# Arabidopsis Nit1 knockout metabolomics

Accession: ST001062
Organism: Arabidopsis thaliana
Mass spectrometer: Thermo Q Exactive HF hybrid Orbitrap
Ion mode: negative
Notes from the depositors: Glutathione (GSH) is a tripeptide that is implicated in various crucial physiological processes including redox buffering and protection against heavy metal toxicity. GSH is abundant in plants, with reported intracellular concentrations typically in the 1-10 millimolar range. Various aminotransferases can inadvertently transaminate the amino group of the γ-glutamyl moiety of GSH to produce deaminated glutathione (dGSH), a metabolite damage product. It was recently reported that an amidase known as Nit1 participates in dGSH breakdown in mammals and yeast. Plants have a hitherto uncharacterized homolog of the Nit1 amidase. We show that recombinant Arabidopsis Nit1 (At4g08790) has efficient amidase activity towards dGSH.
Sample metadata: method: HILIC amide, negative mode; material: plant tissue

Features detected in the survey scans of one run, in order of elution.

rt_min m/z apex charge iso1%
0.02 336.8590 1.2e6 - -
0.03 170.8700 3.5e5 - -
0.15 164.8353 7.6e5 - -
0.16 119.9458 4.4e5 - -
0.20 132.8669 5.6e5 - -
0.25 116.9274 2.8e5 - -
0.27 146.9650 1.0e6 - -
0.35 92.9269 2.8e5 - -
0.36 160.8412 2.0e6 - -
0.36 132.8668 5.6e5 - -
0.39 116.9274 3.5e5 - -
0.44 146.9650 1.2e6 - -
0.44 115.9196 4.2e5 - -
0.47 133.0132 2.8e5 - -
0.47 92.9268 3.3e5 - -
0.50 144.9225 6.2e5 - -
0.51 115.9196 7.2e5 - -
0.52 160.8411 1.1e6 - -
0.53 144.9224 7.2e5 - -
0.60 146.9650 1.1e6 - -
0.60 255.8223 1.2e6 - -
0.60 257.8193 1.2e6 - -
0.60 259.8163 4.2e5 - -
0.65 115.9196 8.7e5 - -
0.66 144.9225 9.0e5 1 2
0.66 146.9376 4.7e5 - -
0.67 146.9650 1.1e6 - -
0.67 101.9325 3.4e5 - -
0.67 133.0132 2.8e5 - -
0.71 116.9274 1.0e6 - -
0.71 91.0024 1.7e6 - -
0.72 119.9459 6.7e5 - -
0.72 146.9376 4.3e5 - -
0.73 165.0197 5.9e5 - -
0.73 237.0165 3.3e5 - -
0.74 100.9324 2.8e6 - -
0.74 141.0197 1.8e6 1 8
0.74 118.0035 1.5e6 1 5
0.74 161.0096 1.3e6 1 7
0.74 239.0322 3.9e5 1 14
0.74 150.9962 2.9e5 - -
0.75 90.0084 1.7e6 - -
0.75 146.9650 1.2e6 - -
0.75 162.9390 2.9e5 - -
0.76 109.9984 9.0e5 - -
0.76 116.0243 5.1e5 1 7
0.78 108.9854 5.1e5 - -
0.78 144.0193 4.5e5 1 6
0.78 132.8668 3.9e5 - -
0.79 98.9478 1.3e6 - -
0.79 305.9428 6.6e5 - -
0.79 87.0022 5.1e5 - -
0.79 100.9449 3.8e5 - -
0.79 117.0196 3.3e5 - -
0.79 121.0032 2.8e5 - -
0.79 133.0132 2.7e5 - -
0.79 144.9224 8.4e5 - -
0.80 115.9196 8.1e5 - -
0.80 118.0148 4.9e5 - -
0.80 489.2781 2.9e5 1 32
0.81 132.0193 2.0e6 1 7
0.82 61.9870 4.5e6 - -
0.82 163.9473 4.4e6 1 3
0.82 112.9981 5.5e5 - -
0.82 83.9900 4.0e5 - -
0.83 111.9851 3.3e5 - -
0.83 146.9650 1.1e6 - -
0.84 61.9871 4.2e6 - -
0.84 168.0195 3.8e5 - -
0.84 195.9197 3.8e5 - -
0.85 144.9225 8.4e5 - -
0.85 98.9546 5.1e5 - -
0.85 155.1432 3.1e5 - -
0.85 243.1237 2.9e5 - -
0.86 165.0399 4.8e5 1 8
0.87 115.9196 7.8e5 - -
0.87 112.9846 4.5e5 - -
0.88 239.0596 8.7e5 - -
0.88 313.0788 8.6e5 - -
0.88 144.9225 8.1e5 - -
0.88 133.0132 2.9e5 - -
0.90 566.8829 4.1e5 - -
0.90 568.8799 3.9e5 - -
0.90 275.9500 3.4e5 - -
0.90 585.8704 3.2e5 - -
0.90 583.8733 2.9e5 - -
0.91 116.9274 9.0e5 - -
0.91 233.1546 8.1e5 1 16
0.91 464.8507 4.8e5 - -
0.91 474.8795 4.4e5 1 10
0.91 466.8477 4.1e5 - -
0.91 318.9049 4.0e5 - -
0.91 428.8740 3.8e5 - -
0.91 491.8699 3.7e5 - -
0.91 316.9079 3.2e5 - -
0.91 493.8670 3.0e5 - -
0.91 109.9984 2.8e5 - -
0.92 65.0132 2.2e6 1 6
0.92 458.1033 6.0e5 1 23
0.92 261.9344 2.9e5 - -
